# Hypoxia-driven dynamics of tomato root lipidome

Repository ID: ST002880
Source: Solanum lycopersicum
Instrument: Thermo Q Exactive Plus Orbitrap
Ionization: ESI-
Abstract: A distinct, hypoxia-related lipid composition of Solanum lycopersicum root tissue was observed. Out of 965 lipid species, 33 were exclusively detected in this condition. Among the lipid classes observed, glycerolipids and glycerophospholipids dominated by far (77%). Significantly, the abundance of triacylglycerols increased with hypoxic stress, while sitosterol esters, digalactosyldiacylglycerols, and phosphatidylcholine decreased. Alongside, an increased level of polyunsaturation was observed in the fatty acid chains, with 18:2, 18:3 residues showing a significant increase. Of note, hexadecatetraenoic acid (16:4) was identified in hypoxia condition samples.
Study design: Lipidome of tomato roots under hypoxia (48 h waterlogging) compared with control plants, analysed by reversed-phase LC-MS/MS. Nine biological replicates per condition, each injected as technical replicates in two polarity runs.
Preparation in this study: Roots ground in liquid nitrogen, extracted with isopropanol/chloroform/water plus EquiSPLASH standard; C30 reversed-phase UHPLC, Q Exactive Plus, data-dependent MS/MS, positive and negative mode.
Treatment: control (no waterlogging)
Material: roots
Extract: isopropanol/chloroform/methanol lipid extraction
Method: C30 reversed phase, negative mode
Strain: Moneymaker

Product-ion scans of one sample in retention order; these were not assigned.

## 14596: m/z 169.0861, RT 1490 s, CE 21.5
peakList:
- [70.877, 7]
- [70.882, 9]
- [71.049, 6]
- [97.065, 4]
- [123.081, 4]
- [125.060, 12]
- [125.096, 100]
- [141.091, 6]
- [169.086, 46]

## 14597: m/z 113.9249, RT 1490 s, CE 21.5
peakList:
- [68.994, 100]
- [69.998, 80]
- [97.930, 6]
- [113.925, 58]

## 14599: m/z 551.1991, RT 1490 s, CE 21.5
peakList:
- [68.964, 15]
- [68.968, 26]
- [68.994, 8]
- [112.984, 100]

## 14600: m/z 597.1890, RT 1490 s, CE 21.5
peakList:
- [70.952, 11]
- [100.932, 19]
- [112.984, 13]
- [115.919, 38]
- [158.975, 100]

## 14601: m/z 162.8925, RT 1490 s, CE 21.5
peakList:
- [118.991, 11]
- [119.049, 7]
- [162.893, 100]

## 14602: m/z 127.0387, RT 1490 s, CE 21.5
peakList:
- [62.089, 33]
- [83.049, 100]
- [85.982, 39]
- [127.039, 76]

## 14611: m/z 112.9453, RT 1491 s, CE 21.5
peakList:
- [68.994, 100]

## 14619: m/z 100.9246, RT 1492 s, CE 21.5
peakList:
- [94.121, 1]
- [100.925, 100]

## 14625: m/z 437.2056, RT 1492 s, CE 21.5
peakList:
- [68.994, 10]
- [112.984, 100]

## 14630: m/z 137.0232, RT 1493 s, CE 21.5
peakList:
- [63.974, 8]
- [93.033, 82]
- [93.044, 13]
- [108.020, 11]
- [137.023, 100]

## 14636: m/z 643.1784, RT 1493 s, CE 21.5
peakList:
- [55.951, 4]
- [100.932, 27]
- [115.919, 53]
- [158.975, 100]
- [178.219, 5]

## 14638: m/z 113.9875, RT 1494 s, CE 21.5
peakList:
- [59.049, 6]
- [68.994, 100]
- [69.998, 89]
- [97.930, 9]
- [113.988, 19]

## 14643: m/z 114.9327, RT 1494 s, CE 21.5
peakList:
- [68.994, 46]
- [71.012, 3]
- [71.049, 2]
- [97.930, 14]
- [99.924, 58]
- [114.933, 100]

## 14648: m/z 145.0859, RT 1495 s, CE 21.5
peakList:
- [83.049, 10]
- [99.924, 4]
- [100.932, 37]
- [101.059, 9]
- [115.919, 100]
- [116.919, 12]
- [116.927, 5]
- [145.086, 7]

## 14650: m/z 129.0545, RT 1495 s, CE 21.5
peakList:
- [64.977, 21]
- [85.028, 100]
- [86.953, 18]
- [99.924, 48]
- [101.023, 31]
- [121.070, 19]
- [129.054, 57]

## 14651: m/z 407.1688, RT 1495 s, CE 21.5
peakList:
- [57.927, 4]
- [68.994, 7]
- [71.054, 21]
- [112.984, 100]
- [245.285, 5]

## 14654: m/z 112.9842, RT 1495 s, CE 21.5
peakList:
- [68.994, 100]
- [112.984, 11]

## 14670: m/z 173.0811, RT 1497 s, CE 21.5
peakList:
- [59.012, 5]
- [99.924, 6]
- [111.080, 62]
- [115.919, 4]
- [116.927, 7]
- [129.054, 3]
- [129.091, 6]
- [129.878, 20]
- [155.070, 3]
- [173.081, 100]

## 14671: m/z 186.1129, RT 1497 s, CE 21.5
peakList:
- [125.096, 65]
- [127.887, 3]
- [139.888, 6]
- [141.904, 6]
- [142.897, 13]
- [158.892, 23]
- [186.113, 100]

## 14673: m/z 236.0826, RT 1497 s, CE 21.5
peakList:
- [70.034, 31]
- [70.038, 20]
- [87.924, 13]
- [91.930, 21]
- [103.919, 23]
- [107.925, 7]
- [135.992, 7]
- [162.892, 7]
- [174.009, 22]
- [176.024, 64]
- [178.040, 100]
- [190.927, 8]
- [194.036, 8]
- [203.865, 9]
- [203.941, 19]
- [204.940, 23]
- [236.083, 19]

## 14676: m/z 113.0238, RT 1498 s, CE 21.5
peakList:
- [68.994, 100]

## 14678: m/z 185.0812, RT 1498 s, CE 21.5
peakList:
- [113.059, 5]
- [123.080, 11]
- [125.096, 22]
- [127.889, 7]
- [138.889, 9]
- [139.889, 7]
- [140.899, 60]
- [141.055, 9]
- [141.091, 57]
- [141.904, 8]
- [156.894, 100]
- [170.100, 5]
- [185.081, 40]

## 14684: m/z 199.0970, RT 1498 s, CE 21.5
peakList:
- [52.047, 8]
- [96.925, 25]
- [98.094, 9]
- [110.942, 31]
- [111.079, 11]
- [126.045, 9]
- [137.095, 9]
- [152.914, 11]
- [155.070, 13]
- [155.107, 72]
- [155.893, 13]
- [156.894, 100]
- [163.887, 10]
- [164.068, 12]
- [166.890, 44]
- [182.859, 20]
- [199.096, 72]

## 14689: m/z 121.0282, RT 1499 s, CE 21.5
peakList:
- [52.986, 2]
- [87.087, 2]
- [94.028, 6]
- [121.028, 100]

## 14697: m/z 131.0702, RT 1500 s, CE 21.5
peakList:
- [70.036, 100]
- [85.064, 38]
- [87.044, 74]
- [98.937, 9]
- [99.924, 36]
- [113.023, 21]
- [113.925, 99]
- [131.070, 57]

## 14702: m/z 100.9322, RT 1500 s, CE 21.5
peakList:
- [87.862, 1]
- [100.932, 100]

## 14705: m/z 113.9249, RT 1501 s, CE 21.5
peakList:
- [68.994, 100]
- [69.998, 91]
- [97.930, 8]
- [113.925, 64]

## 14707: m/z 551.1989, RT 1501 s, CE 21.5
peakList:
- [68.964, 12]
- [68.968, 18]
- [68.994, 11]
- [112.984, 100]

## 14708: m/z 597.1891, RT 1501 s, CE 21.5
peakList:
- [100.932, 17]
- [112.984, 12]
- [115.919, 48]
- [158.974, 100]

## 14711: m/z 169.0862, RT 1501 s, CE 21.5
peakList:
- [71.049, 7]
- [97.064, 6]
- [125.060, 7]
- [125.096, 100]
- [169.086, 41]

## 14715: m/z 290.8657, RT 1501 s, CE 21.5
peakList:
- [162.826, 4]
- [164.889, 8]
- [258.876, 100]

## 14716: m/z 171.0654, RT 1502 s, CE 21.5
peakList:
- [63.042, 7]
- [109.065, 14]
- [127.075, 100]
- [127.111, 15]
- [171.066, 55]

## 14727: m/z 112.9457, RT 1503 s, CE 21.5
peakList:
- [68.931, 5]
- [68.994, 100]

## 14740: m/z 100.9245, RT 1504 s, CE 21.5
peakList:
- [59.067, 2]
- [100.925, 100]

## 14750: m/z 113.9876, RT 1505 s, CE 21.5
peakList:
- [59.049, 4]
- [68.994, 100]
- [69.998, 80]
- [97.930, 4]
- [113.988, 14]

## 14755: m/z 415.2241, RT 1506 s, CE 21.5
peakList:
- [70.860, 100]
- [75.414, 17]
- [79.381, 17]
- [88.430, 20]
- [91.657, 17]
- [170.893, 19]
- [215.749, 18]
- [222.816, 22]
- [237.632, 19]

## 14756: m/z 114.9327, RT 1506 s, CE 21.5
peakList:
- [68.994, 56]
- [97.930, 10]
- [99.924, 55]
- [104.097, 3]
- [104.880, 3]
- [114.933, 100]

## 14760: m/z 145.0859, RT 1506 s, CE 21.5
peakList:
- [83.049, 17]
- [99.080, 6]
- [99.924, 6]
- [100.932, 40]
- [101.059, 20]
- [101.932, 4]
- [115.919, 100]
- [116.919, 10]
- [116.927, 4]
- [145.086, 12]

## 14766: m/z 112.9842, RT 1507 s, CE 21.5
peakList:
- [68.994, 100]
- [112.984, 10]

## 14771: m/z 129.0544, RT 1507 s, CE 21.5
peakList:
- [71.051, 60]
- [71.055, 36]
- [84.089, 16]
- [85.028, 100]
- [99.932, 16]
- [101.023, 45]
- [129.054, 32]

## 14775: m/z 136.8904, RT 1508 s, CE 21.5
peakList:
- [70.968, 26]
- [93.033, 53]
- [94.028, 5]
- [124.863, 5]
- [131.025, 6]
- [136.891, 100]

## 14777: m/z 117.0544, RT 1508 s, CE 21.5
peakList:
- [71.049, 6]
- [73.028, 26]
- [99.924, 100]
- [100.924, 9]
- [117.054, 5]

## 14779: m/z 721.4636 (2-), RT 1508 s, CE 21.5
peakList:
- [152.994, 9]
- [277.217, 80]
- [278.222, 10]
- [279.233, 100]
- [280.236, 7]
- [413.209, 32]
- [415.225, 30]
- [590.350, 6]
- [590.849, 5]
- [591.359, 7]
- [721.462, 11]
- [749.478, 4]
- [1163.700, 12]
- [1164.680, 5]
- [1165.704, 7]
- [1166.705, 5]

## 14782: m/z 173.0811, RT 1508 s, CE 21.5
peakList:
- [59.012, 5]
- [111.080, 65]
- [127.111, 4]
- [129.055, 6]
- [129.091, 4]
- [173.081, 100]

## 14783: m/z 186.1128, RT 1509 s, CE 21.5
peakList:
- [125.096, 60]
- [142.094, 2]
- [142.897, 4]
- [143.071, 3]
- [158.892, 6]
- [169.085, 3]
- [186.113, 100]

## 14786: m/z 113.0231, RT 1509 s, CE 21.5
peakList:
- [68.994, 100]

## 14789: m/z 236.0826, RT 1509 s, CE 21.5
peakList:
- [91.015, 6]
- [91.930, 21]
- [93.902, 7]
- [103.919, 21]
- [106.942, 9]
- [135.992, 9]
- [174.008, 32]
- [176.025, 92]
- [178.040, 100]
- [190.928, 9]
- [194.036, 8]
- [203.941, 12]
- [217.253, 7]
- [236.083, 32]

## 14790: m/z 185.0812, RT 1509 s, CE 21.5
peakList:
- [60.039, 6]
- [61.972, 6]
- [97.064, 8]
- [123.080, 6]
- [125.096, 32]
- [138.890, 9]
- [140.899, 23]
- [141.055, 8]
- [141.091, 100]
- [156.894, 37]
- [165.060, 6]
- [183.114, 6]
- [185.081, 76]

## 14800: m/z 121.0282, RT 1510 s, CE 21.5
peakList:
- [58.524, 3]
- [70.491, 8]
- [70.495, 10]
- [75.819, 2]
- [94.028, 5]
- [121.028, 100]

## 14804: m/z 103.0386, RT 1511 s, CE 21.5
peakList:
- [54.954, 8]
- [57.033, 100]
- [59.049, 29]
- [100.925, 11]
- [103.039, 44]

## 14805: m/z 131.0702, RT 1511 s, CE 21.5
peakList:
- [71.037, 11]
- [85.064, 36]
- [87.044, 100]
- [99.925, 10]
- [113.925, 21]
- [131.070, 45]

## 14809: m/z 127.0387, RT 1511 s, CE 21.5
peakList:
- [69.956, 100]
- [83.049, 30]
- [115.091, 10]
- [127.039, 17]

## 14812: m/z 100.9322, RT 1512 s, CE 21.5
peakList:
- [99.924, 38]
- [100.903, 2]
- [100.925, 37]
- [100.932, 100]
- [100.966, 5]
- [101.023, 3]

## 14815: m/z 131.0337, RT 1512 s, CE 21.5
peakList:
- [85.064, 51]
- [87.044, 100]
- [99.925, 12]
- [113.925, 56]
- [131.034, 55]

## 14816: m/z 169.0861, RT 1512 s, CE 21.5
peakList:
- [71.049, 9]
- [89.050, 4]
- [97.064, 9]
- [123.081, 4]
- [125.059, 7]
- [125.096, 100]
- [169.086, 53]

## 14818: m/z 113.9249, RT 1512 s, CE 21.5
peakList:
- [68.994, 100]
- [69.998, 90]
- [113.925, 46]

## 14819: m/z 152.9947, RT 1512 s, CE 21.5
peakList:
- [58.913, 4]
- [78.958, 18]
- [92.928, 8]
- [94.925, 6]
- [96.925, 7]
- [109.028, 7]
- [109.064, 6]
- [152.995, 100]

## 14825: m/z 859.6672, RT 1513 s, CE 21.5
peakList:
- [59.918, 70]
- [61.004, 69]
- [79.106, 83]
- [426.137, 100]
- [451.474, 84]
- [473.012, 88]
- [831.862, 90]
- [837.096, 96]

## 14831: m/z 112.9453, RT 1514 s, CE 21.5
peakList:
- [68.994, 100]

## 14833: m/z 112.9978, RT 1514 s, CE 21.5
peakList:
- [68.994, 100]
